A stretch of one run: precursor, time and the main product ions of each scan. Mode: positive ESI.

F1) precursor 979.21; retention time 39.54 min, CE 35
  501.00|100
  502.00|5

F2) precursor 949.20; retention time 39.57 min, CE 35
  471.08|100
  501.05|7

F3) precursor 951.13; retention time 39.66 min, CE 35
  626.97|100
  788.73|88
  502.90|48
  471.03|43
  789.68|39
  628.01|25
  664.87|21
  625.92|20
  472.00|18
  626.12|18
  787.85|17
  400.70|11
  400.94|10
  786.77|8
  501.01|7
  503.70|7
  503.96|7
  341.02|5
  430.77|4
  401.89|4
  665.81|4
  501.95|4

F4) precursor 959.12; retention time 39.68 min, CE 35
  634.96|100
  796.68|57
  510.91|23
  635.96|22
  672.90|18
  797.67|16
  671.86|7
  408.81|7
  673.89|4
  511.88|4

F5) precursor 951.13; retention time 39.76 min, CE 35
  626.99|100
  788.73|82
  502.87|41
  789.74|30
  627.96|29
  626.01|25
  664.92|20
  400.92|14
  787.61|11
  787.86|11
  471.00|8
  503.87|8
  786.80|8
  341.04|6
  471.97|5
  436.94|5
  625.06|5
  402.01|5
  430.69|5
  665.96|4
  430.90|3
  500.96|3

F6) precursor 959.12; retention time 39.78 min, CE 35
  634.96|100
  796.73|64
  510.87|22
  672.94|21
  635.95|20
  797.65|14
  671.95|7
  408.93|7

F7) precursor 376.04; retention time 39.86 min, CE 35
  307.90|100
  308.88|12
  236.05|4

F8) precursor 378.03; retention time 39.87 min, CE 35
  309.90|100
  308.91|13
  310.87|12
  307.90|4

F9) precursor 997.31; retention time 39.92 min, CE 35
  565.10|100
  403.10|30
  566.08|24
  385.07|23
  962.20|9
  978.26|7
  404.13|6
  386.09|4
  980.15|4
  980.45|3
  977.27|3
  979.10|3
  834.21|3

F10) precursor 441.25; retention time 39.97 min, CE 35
  263.09|100
  200.90|30
  264.07|14
  202.91|12
  261.07|9
  261.26|9
  398.87|4
  262.07|3

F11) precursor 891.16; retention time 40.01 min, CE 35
  457.00|100
  457.96|10

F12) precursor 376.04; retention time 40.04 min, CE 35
  307.86|100
  308.88|13

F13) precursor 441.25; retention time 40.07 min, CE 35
  263.10|100
  200.88|46
  264.10|19
  261.21|15
  260.98|12
  202.87|10
  262.12|5
  399.90|3

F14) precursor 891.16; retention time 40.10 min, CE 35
  457.04|100
  458.02|13

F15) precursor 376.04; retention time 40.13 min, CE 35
  307.83|100
  308.87|12

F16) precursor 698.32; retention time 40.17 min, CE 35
  424.72|100
  221.07|26
  406.61|17
  406.92|17
  388.85|14
  665.02|11
  238.96|10
  203.09|9
  425.76|8
  662.82|8
  665.26|7
  248.79|7
  645.08|6
  666.17|6
  644.84|6
  468.82|5
  567.21|5
  230.97|5
  678.99|5
  479.01|5
  487.03|4
  539.01|4

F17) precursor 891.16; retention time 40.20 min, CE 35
  457.00|100
  458.04|13

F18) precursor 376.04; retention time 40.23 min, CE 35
  307.86|100
  308.86|12

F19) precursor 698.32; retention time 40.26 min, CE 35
  424.77|100
  406.83|22
  221.03|22
  388.88|17
  553.19|17
  678.99|11
  553.53|10
  580.79|10
  662.77|9
  203.10|9
  238.93|8
  665.14|8
  664.15|7
  230.88|7
  644.99|7
  248.94|6
  679.97|6
  540.21|6
  680.43|6
  680.75|6
  468.85|4
  553.86|4

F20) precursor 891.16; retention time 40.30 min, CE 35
  457.00|100
  458.02|11

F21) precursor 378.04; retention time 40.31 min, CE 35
  309.91|100
  308.92|15
  310.87|11
  307.85|4

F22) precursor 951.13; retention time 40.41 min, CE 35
  627.01|100
  788.68|51
  503.00|22
  627.96|19
  501.06|12
  789.66|11
  787.75|7
  664.87|6
  502.05|5
  786.68|5
  625.09|5
  625.99|5
  503.99|3

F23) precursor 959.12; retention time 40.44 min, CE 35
  634.96|100
  796.66|43
  635.96|22
  510.91|18
  672.91|13
  797.70|9
  633.85|6
  797.36|4
  673.88|4
  795.74|4

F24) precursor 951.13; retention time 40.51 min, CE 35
  626.97|100
  788.72|62
  628.02|30
  502.91|26
  789.73|23
  787.72|8
  664.97|7
  503.90|6
  786.68|5
  501.08|4
  626.07|4
  624.93|4
  501.99|4

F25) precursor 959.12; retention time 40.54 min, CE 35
  634.96|100
  796.59|29
  510.90|18
  635.94|17
  672.92|10
  797.66|8
  633.77|3

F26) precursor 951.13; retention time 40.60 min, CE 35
  626.96|100
  788.73|66
  628.00|29
  502.97|28
  789.69|20
  787.65|7
  787.89|7
  626.01|6
  504.03|6
  624.95|6
  501.00|5
  664.85|5
  786.67|4
  500.83|4

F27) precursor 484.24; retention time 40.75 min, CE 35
  338.72|100
  320.79|64
  441.90|41
  401.96|16
  162.91|14
  402.55|13
  443.85|8
  184.04|7
  442.85|6
  321.79|6
  339.58|5
  302.81|5
  459.68|5
  439.10|4
  144.84|4
  464.93|4
  466.28|4
  403.02|4
  303.09|4
  465.95|3
  396.96|3

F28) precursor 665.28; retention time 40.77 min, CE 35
  647.05|100
  648.05|11
  615.11|9

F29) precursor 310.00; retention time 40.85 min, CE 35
  281.92|100
  267.79|61
  245.92|55
  243.91|33
  203.87|27
  244.88|20
  246.91|19
  176.91|18
  201.86|17
  282.96|13
  280.91|13
  266.83|8
  210.93|8
  209.03|7
  210.09|6
  208.07|5
  174.88|5
  268.86|5
  202.82|5
  239.92|4
  180.00|3

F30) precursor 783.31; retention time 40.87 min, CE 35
  621.06|100
  654.13|85
  492.05|75
  622.06|30
  346.08|28
  655.14|27
  493.08|19
  347.11|7
  551.01|6
  533.99|6
  764.99|6
  314.17|6
  313.98|6
  534.22|6
  389.00|5
  748.28|4
  372.13|4
  535.18|4
  766.07|4
  765.25|3
  620.12|3
  491.50|3

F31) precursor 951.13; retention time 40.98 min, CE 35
  804.68|100
  659.00|92
  658.00|20
  803.72|18
  648.88|12
  503.01|9
  501.09|5
  802.81|4
  802.52|3

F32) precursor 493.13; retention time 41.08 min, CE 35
  331.01|100
  332.05|16

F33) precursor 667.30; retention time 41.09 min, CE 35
  635.14|100
  636.15|42
  510.05|22
  452.19|17
  648.05|12
  617.19|11
  511.08|9
  495.92|7
  478.14|7
  618.18|5
  649.16|5
  453.13|5
  648.82|4

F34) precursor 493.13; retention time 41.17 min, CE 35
  331.05|100
  332.08|18

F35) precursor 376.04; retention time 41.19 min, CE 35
  307.86|100
  308.88|13

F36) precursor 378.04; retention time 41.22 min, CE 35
  309.92|100
  308.97|14
  310.91|13

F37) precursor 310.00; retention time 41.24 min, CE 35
  281.92|100
  245.92|65
  267.83|60
  243.95|45
  203.87|25
  246.87|22
  244.99|21
  176.96|16
  201.88|16
  209.03|12
  280.88|10
  282.88|9
  283.09|8
  266.83|8
  211.03|7
  209.95|6
  202.81|6
  208.02|6
  268.76|6
  239.87|4
  174.82|3
  224.81|3

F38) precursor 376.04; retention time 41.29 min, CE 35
  307.89|100
  308.86|12

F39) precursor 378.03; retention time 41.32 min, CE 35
  309.91|100
  308.92|14
  310.86|13
  307.93|4

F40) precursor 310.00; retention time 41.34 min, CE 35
  281.93|100
  245.95|64
  267.82|59
  203.84|26
  243.96|26
  244.94|26
  280.98|17
  246.90|17
  282.95|17
  176.91|13
  201.88|12
  209.00|11
  266.84|9
  174.89|6
  268.87|6
  208.09|6
  224.82|5
  210.96|5
  209.91|5
  210.07|4
  207.87|4
  265.78|4

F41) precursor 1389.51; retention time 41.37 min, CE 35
  1065.19|100
  1227.14|63
  1047.28|42
  1066.22|21
  990.21|19
  976.16|18
  1228.20|14
  1227.98|14
  1048.30|8
  1048.10|6
  901.18|6
  991.17|5
  1138.14|5
  1152.34|5
  1151.98|4
  972.26|4
  977.17|4
  1209.18|4
  958.18|3
  958.04|3
  948.24|3

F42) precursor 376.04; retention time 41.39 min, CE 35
  307.91|100
  308.90|11

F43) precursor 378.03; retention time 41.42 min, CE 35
  309.86|100
  308.85|14
  310.88|14
  307.90|4

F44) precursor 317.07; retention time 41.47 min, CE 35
  302.00|100
  302.99|15

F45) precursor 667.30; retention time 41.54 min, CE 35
  635.15|100
  510.09|72
  636.14|39
  511.11|18
  452.18|16
  617.15|11
  478.22|10
  495.91|10
  478.01|9
  453.23|7
  512.13|6
  649.09|6
  509.09|6
  634.15|5
  618.09|5
  631.10|4
  479.22|3
  591.16|3
  648.21|3
  575.27|3
  607.18|3
  496.98|3

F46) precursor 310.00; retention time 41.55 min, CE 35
  281.84|100
  246.01|67
  267.87|58
  243.99|38
  203.90|22
  245.00|18
  246.95|18
  176.96|15
  201.90|14
  209.06|12
  268.91|11
  282.88|11
  280.91|10
  266.87|9
  210.12|6
  209.92|6
  211.05|5
  174.90|5
  207.90|5
  179.96|5
  224.86|4
  247.95|4

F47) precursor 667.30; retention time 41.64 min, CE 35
  635.14|100
  510.08|77
  636.11|35
  511.10|24
  452.17|23
  617.15|13
  478.14|12
  496.00|11
  649.07|8
  631.05|7
  453.22|5
  648.05|5
  607.11|4
  479.16|4
  650.10|4
  618.30|4
  618.00|4
  401.10|3
  509.12|3
  599.30|3
  553.22|3

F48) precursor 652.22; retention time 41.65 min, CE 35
  470.62|100
  308.82|60
  633.15|49
  291.04|41
  308.39|34
  634.16|34
  634.52|22
  570.69|17
  633.78|16
  634.82|15
  571.18|12
  635.26|10
  569.56|8
  471.31|8
  570.32|7
  272.82|7
  496.91|7
  491.10|7
  273.03|6
  244.96|6
  469.35|6
  489.51|6

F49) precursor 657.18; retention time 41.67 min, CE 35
  493.09|100
  494.06|23
  349.00|8
  475.05|4
  481.09|4
  638.98|4
  639.19|4
  494.91|3

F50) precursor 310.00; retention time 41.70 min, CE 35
  281.91|100
  245.99|76
  267.81|60
  243.95|33
  176.94|31
  244.99|25
  203.83|19
  246.92|18
  201.83|15
  291.01|15
  282.93|11
  281.00|11
  209.14|9
  207.97|8
  266.89|7
  208.85|7
  166.97|7
  280.74|7
  268.99|7
  268.78|6
  210.92|6
  209.91|5

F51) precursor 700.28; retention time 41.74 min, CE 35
  518.60|100
  356.79|64
  680.99|64
  682.88|63
  338.79|42
  320.96|40
  681.92|40
  658.78|27
  303.01|22
  501.14|20
  682.36|15
  275.08|13
  502.96|11
  657.95|11
  618.56|11
  563.05|8
  536.99|7
  654.99|7
  387.00|7
  504.95|6
  537.65|6
  520.88|6

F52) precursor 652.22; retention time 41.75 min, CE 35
  470.61|100
  308.74|67
  291.00|51
  633.14|34
  634.17|32
  634.57|30
  570.67|24
  489.97|16
  619.05|15
  633.78|14
  619.26|14
  620.04|11
  571.67|10
  636.68|10
  586.13|10
  519.00|9
  635.09|9
  619.86|9
  489.18|9
  632.54|9
  572.94|9
  571.23|8

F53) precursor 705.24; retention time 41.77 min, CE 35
  541.09|100
  542.12|26
  643.17|25
  349.05|24
  379.08|13
  479.19|8
  644.09|7
  543.15|7
  687.06|7
  645.20|7
  481.12|5
  658.87|5
  685.08|4
  659.07|4
  480.05|4
  646.17|4
  622.95|3

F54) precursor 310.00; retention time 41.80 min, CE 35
  281.90|100
  245.92|72
  267.81|72
  243.91|39
  244.99|23
  203.86|22
  246.92|20
  176.95|20
  282.96|17
  201.86|14
  209.06|11
  280.87|11
  268.89|8
  266.84|8
  210.00|7
  208.04|7
  291.06|7
  239.91|6
  210.96|5
  202.91|5
  174.94|4
  224.85|4

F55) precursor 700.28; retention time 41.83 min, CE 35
  518.64|100
  356.76|58
  357.02|54
  338.92|38
  320.87|33
  356.40|30
  680.94|27
  303.03|24
  681.24|23
  655.08|22
  682.16|22
  683.05|21
  658.82|19
  537.03|17
  528.01|16
  682.72|16
  503.03|14
  275.10|13
  501.14|13
  618.11|12
  500.86|10
  527.69|10

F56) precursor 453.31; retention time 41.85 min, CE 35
  291.03|100
  273.09|24
  183.92|15
  434.15|7
  436.06|4
  435.09|3
  411.16|3
  255.09|3

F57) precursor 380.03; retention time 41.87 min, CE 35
  311.87|100
  310.93|42
  309.99|14
  312.82|13

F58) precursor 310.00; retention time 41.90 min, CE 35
  281.91|100
  267.81|63
  245.96|59
  243.95|25
  203.89|23
  244.98|19
  246.95|16
  176.92|16
  201.86|13
  282.89|12
  280.94|11
  266.76|9
  209.00|8
  207.88|7
  239.91|5
  268.87|5
  265.93|5
  209.97|4
  174.90|4
  210.92|4
  177.93|3
  202.89|3

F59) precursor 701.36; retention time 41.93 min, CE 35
  538.96|100
  521.09|60
  685.14|58
  683.13|51
  549.17|25
  667.12|15
  345.17|13
  503.13|13
  362.83|11
  531.06|11
  363.07|10
  641.12|9
  327.16|9
  485.16|7
  414.99|7
  537.66|7
  416.95|7
  682.43|6
  518.70|6
  682.10|6
  537.10|6
  525.08|6

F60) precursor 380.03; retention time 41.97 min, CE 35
  311.82|100
  310.86|41
  312.86|13
  309.86|12

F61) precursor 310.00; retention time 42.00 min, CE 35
  281.84|100
  267.83|63
  246.00|59
  243.98|29
  203.92|20
  246.96|20
  244.98|17
  176.90|13
  280.85|13
  282.99|12
  282.81|12
  201.86|10
  209.00|10
  266.87|9
  208.00|7
  210.95|5
  268.85|5
  204.92|4
  239.73|3
  174.83|3
  203.00|3

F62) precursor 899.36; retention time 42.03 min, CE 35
  737.10|100
  608.17|74
  770.09|51
  719.17|42
  738.09|37
  720.14|23
  881.24|23
  609.18|22
  771.14|17
  590.10|17
  462.18|15
  880.98|14
  590.26|14
  770.89|14
  662.14|8
  824.19|8
  880.77|7
  591.19|7
  882.06|7
  882.29|7
  656.15|6
  879.14|5

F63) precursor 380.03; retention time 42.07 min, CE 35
  311.91|100
  310.92|45
  312.89|15
  309.95|14

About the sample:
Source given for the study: Lotus japonicus
MS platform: LTQ-FT (Thermo Fisher Scientific)
This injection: tissue: stem; organism: Lotus japonicus; ecotype: B-129
Dataset: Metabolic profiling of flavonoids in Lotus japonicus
